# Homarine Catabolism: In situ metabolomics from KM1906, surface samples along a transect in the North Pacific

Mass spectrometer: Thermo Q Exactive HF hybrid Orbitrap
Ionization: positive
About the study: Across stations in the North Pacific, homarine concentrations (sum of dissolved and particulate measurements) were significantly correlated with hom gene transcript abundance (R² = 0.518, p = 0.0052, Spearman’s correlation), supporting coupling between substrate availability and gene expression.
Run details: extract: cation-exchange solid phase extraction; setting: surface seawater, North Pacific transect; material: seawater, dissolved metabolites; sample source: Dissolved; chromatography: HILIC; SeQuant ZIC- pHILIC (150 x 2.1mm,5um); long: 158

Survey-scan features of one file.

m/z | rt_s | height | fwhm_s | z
124.100 | 452 | 1.2e7 | 21 | -
118.087 | 452 | 1.1e7 | 22 | 1
125.071 | 452 | 2.0e5 | 4 | -
123.097 | 453 | 3.2e5 | 20 | -
141.066 | 453 | 1.1e5 | 22 | -
171.113 | 454 | 8.9e5 | 229 | -
144.982 | 454 | 3.0e5 | 220 | -
133.099 | 455 | 4.2e5 | 12 | 1
272.970 | 455 | 1.5e5 | 523 | -
86.061 | 456 | 1.9e5 | 38 | -
87.094 | 456 | 1.6e5 | 20 | 1
139.143 | 456 | 1.1e5 | 7 | -
72.082 | 457 | 4.7e5 | 116 | -
112.062 | 459 | 9.7e4 | 14 | -
125.071 | 461 | 2.0e5 | 22 | -
190.050 | 462 | 3.2e5 | 19 | -
130.159 | 462 | 2.9e5 | 160 | -
139.143 | 462 | 1.9e5 | 8 | -
218.970 | 462 | 1.4e5 | 19 | 1
100.076 | 466 | 2.2e5 | 294 | -
128.071 | 466 | 9.9e4 | 7 | -
102.128 | 468 | 1.2e5 | 162 | -
62.983 | 471 | 1.7e5 | 83 | -
128.071 | 472 | 9.8e4 | 6 | -
146.081 | 475 | 1.2e5 | 20 | -
128.071 | 475 | 1.2e5 | 7 | -
86.061 | 478 | 1.9e5 | 26 | -
140.034 | 479 | 3.9e5 | 21 | -
191.090 | 483 | 1.4e5 | 18 | -
127.051 | 483 | 9.4e4 | 21 | -
138.055 | 484 | 9.4e5 | 20 | 1
125.071 | 484 | 1.7e5 | 19 | -
208.116 | 484 | 1.6e5 | 19 | -
89.108 | 487 | 1.8e5 | 79 | -
62.983 | 488 | 1.8e5 | 21 | -
86.061 | 491 | 1.9e5 | 7 | -
112.062 | 498 | 2.1e5 | 13 | -
121.032 | 498 | 1.0e5 | 3 | -
163.050 | 499 | 2.7e5 | 18 | 1
75.101 | 499 | 2.1e5 | 107 | -
115.123 | 500 | 2.4e5 | 10 | -
143.082 | 500 | 1.4e5 | 18 | -
177.036 | 502 | 7.8e5 | 22 | -
190.108 | 502 | 5.2e5 | 180 | -
190.050 | 502 | 3.4e5 | 19 | 1
139.050 | 503 | 1.5e5 | 5 | -
61.040 | 504 | 2.1e5 | 81 | -
200.112 | 507 | 2.1e5 | 19 | -
152.057 | 507 | 2.0e5 | 20 | -
162.113 | 507 | 1.4e5 | 19 | -
155.054 | 508 | 4.3e6 | 20 | 1
122.082 | 511 | 1.9e6 | 19 | 1
124.898 | 512 | 2.2e5 | 21 | -
86.061 | 512 | 2.2e5 | 135 | -
126.896 | 513 | 2.2e5 | 21 | -
139.050 | 516 | 5.6e5 | 19 | 1
121.032 | 517 | 3.2e6 | 19 | 1
165.058 | 519 | 8.8e4 | 17 | -
70.066 | 521 | 1.6e5 | 10 | -
160.097 | 522 | 1.4e5 | 18 | -
213.099 | 523 | 2.8e5 | 266 | -
140.034 | 523 | 2.3e5 | 19 | -
80.132 | 527 | 3.0e5 | 18 | 1
126.137 | 528 | 9.6e5 | 19 | 1
111.092 | 528 | 2.9e5 | 29 | -
64.017 | 528 | 2.2e5 | 105 | -
106.087 | 532 | 2.0e5 | 42 | -
128.954 | 541 | 7.9e5 | 129 | -
155.082 | 541 | 2.7e5 | 17 | 1
95.025 | 543 | 1.5e5 | 173 | -
234.077 | 547 | 6.2e5 | 250 | -
138.974 | 549 | 2.5e5 | 18 | -
64.017 | 549 | 2.2e5 | 22 | -
75.101 | 549 | 1.9e5 | 16 | -
96.081 | 549 | 1.5e5 | 8 | -
194.118 | 550 | 2.9e5 | 36 | -
70.066 | 550 | 2.3e5 | 34 | -
77.110 | 551 | 3.1e5 | 17 | 1
62.983 | 551 | 2.5e5 | 64 | -
97.992 | 551 | 1.5e5 | 79 | -
113.035 | 551 | 1.4e5 | 17 | -
116.071 | 551 | 1.4e6 | 18 | -
121.102 | 551 | 2.7e5 | 18 | -
95.025 | 551 | 2.2e5 | 21 | -
123.115 | 552 | 4.7e6 | 17 | 1
122.109 | 552 | 1.1e6 | 17 | -
278.904 | 552 | 1.4e5 | 44 | -
104.071 | 554 | 2.8e6 | 263 | -
111.092 | 554 | 2.5e5 | 16 | -
80.949 | 554 | 9.3e4 | 4 | -
96.081 | 560 | 1.3e5 | 57 | -
237.936 | 561 | 3.8e5 | 17 | 1
292.036 | 563 | 1.1e5 | 28 | -
212.095 | 564 | 3.4e6 | 282 | -
112.040 | 564 | 4.1e5 | 17 | 1
82.946 | 564 | 1.6e5 | 13 | -
80.949 | 566 | 4.6e5 | 24 | -
140.959 | 569 | 1.1e5 | 102 | -
112.062 | 570 | 8.8e4 | 18 | -
82.946 | 571 | 1.6e5 | 13 | -
132.102 | 576 | 8.3e5 | 18 | 1
134.081 | 577 | 1.3e5 | 5 | -
61.040 | 579 | 2.0e5 | 50 | -
89.035 | 579 | 1.6e5 | 17 | -
189.950 | 580 | 2.8e5 | 16 | -
98.072 | 580 | 1.4e5 | 23 | -
191.948 | 580 | 2.8e5 | 17 | -
134.081 | 582 | 2.4e5 | 14 | 1
75.056 | 586 | 1.3e5 | 187 | -
62.983 | 589 | 2.9e5 | 40 | -
135.048 | 591 | 1.8e7 | 17 | 1
162.113 | 591 | 3.4e5 | 19 | 1
105.075 | 592 | 1.6e5 | 222 | -
136.047 | 592 | 1.3e5 | 15 | -
61.040 | 593 | 2.0e5 | 27 | -
128.954 | 594 | 1.0e6 | 17 | -
146.118 | 595 | 9.3e4 | 16 | -
129.066 | 599 | 1.1e6 | 16 | 1
191.054 | 600 | 4.7e5 | 16 | 1
213.036 | 600 | 1.5e5 | 15 | -
72.082 | 601 | 2.8e5 | 32 | -
152.046 | 601 | 1.2e5 | 16 | -
169.072 | 602 | 1.3e6 | 17 | 1
98.072 | 602 | 1.5e5 | 43 | -
112.062 | 602 | 1.3e5 | 14 | -
166.054 | 602 | 1.1e5 | 15 | -
236.150 | 603 | 2.6e5 | 16 | 1
143.045 | 604 | 9.3e4 | 13 | -
88.076 | 606 | 3.3e5 | 66 | -
204.054 | 612 | 1.2e5 | 66 | -
72.082 | 614 | 2.5e5 | 16 | -
195.077 | 615 | 1.0e5 | 15 | -
275.992 | 616 | 1.9e5 | 17 | 1
90.056 | 619 | 1.2e5 | 10 | -
96.081 | 622 | 1.2e5 | 253 | -
125.071 | 623 | 1.3e5 | 21 | -
134.081 | 627 | 9.8e4 | 18 | -
75.056 | 631 | 1.4e5 | 18 | -
130.159 | 634 | 2.1e5 | 32 | -
98.072 | 637 | 1.5e5 | 13 | -
120.066 | 637 | 1.5e5 | 18 | -
125.071 | 638 | 1.1e5 | 174 | -
137.984 | 640 | 9.7e4 | 66 | -
112.062 | 645 | 1.4e5 | 13 | -
100.076 | 651 | 1.9e5 | 117 | -
137.038 | 651 | 9.3e4 | 5 | -
72.082 | 652 | 2.7e5 | 26 | -
179.074 | 654 | 1.5e5 | 15 | 1
309.041 | 654 | 1.1e5 | 477 | -
119.069 | 655 | 1.5e5 | 198 | -
90.056 | 656 | 2.4e5 | 8 | -
156.077 | 656 | 4.2e5 | 22 | -
86.061 | 656 | 1.5e5 | 33 | -
60.065 | 656 | 1.1e5 | 413 | -
98.072 | 657 | 1.6e5 | 38 | -
110.072 | 657 | 1.4e5 | 28 | -
193.053 | 658 | 1.4e5 | 17 | -
157.074 | 659 | 1.6e6 | 20 | 1
137.038 | 659 | 1.6e5 | 16 | -
111.069 | 660 | 4.6e5 | 18 | 1
90.056 | 660 | 2.6e5 | 6 | -
93.074 | 661 | 2.4e6 | 18 | 1
132.077 | 662 | 1.9e6 | 15 | 1
130.047 | 662 | 6.3e5 | 17 | 1
174.011 | 662 | 3.6e5 | 17 | -
152.029 | 662 | 2.6e5 | 17 | -
130.159 | 662 | 2.1e5 | 47 | -
209.048 | 674 | 2.0e5 | 15 | -
137.984 | 678 | 1.2e5 | 40 | -
218.937 | 679 | 1.3e5 | 169 | -
294.952 | 679 | 8.7e4 | 175 | -
278.904 | 681 | 1.9e5 | 164 | -
100.113 | 682 | 3.9e5 | 37 | -
367.095 | 682 | 9.8e4 | 211 | -
130.050 | 685 | 1.6e5 | 18 | -
147.077 | 685 | 2.6e5 | 19 | 1
103.062 | 693 | 1.8e5 | 32 | -
62.061 | 694 | 7.9e5 | 547 | -
75.101 | 694 | 1.8e5 | 127 | -
88.076 | 695 | 2.9e5 | 42 | -
397.020 | 696 | 4.0e5 | 15 | 1
419.002 | 696 | 1.2e5 | 15 | -
353.056 | 697 | 3.2e6 | 13 | 1
375.038 | 697 | 1.0e6 | 15 | 1
453.016 | 697 | 3.1e5 | 15 | 1
431.034 | 697 | 2.9e5 | 15 | -
72.082 | 697 | 2.3e5 | 83 | -
474.998 | 697 | 1.3e5 | 15 | -
141.047 | 697 | 1.2e5 | 14 | -
352.059 | 697 | 9.5e4 | 13 | -
64.017 | 698 | 2.9e5 | 260 | -
432.030 | 698 | 8.9e4 | 13 | 1
119.069 | 699 | 1.4e5 | 24 | -
86.061 | 699 | 1.1e5 | 123 | -
90.056 | 700 | 1.1e6 | 15 | 1
365.106 | 700 | 1.9e5 | 26 | 1
88.076 | 702 | 2.7e5 | 20 | -
76.040 | 706 | 1.7e5 | 6 | -
123.041 | 709 | 2.5e5 | 286 | -
106.050 | 713 | 1.8e5 | 14 | -
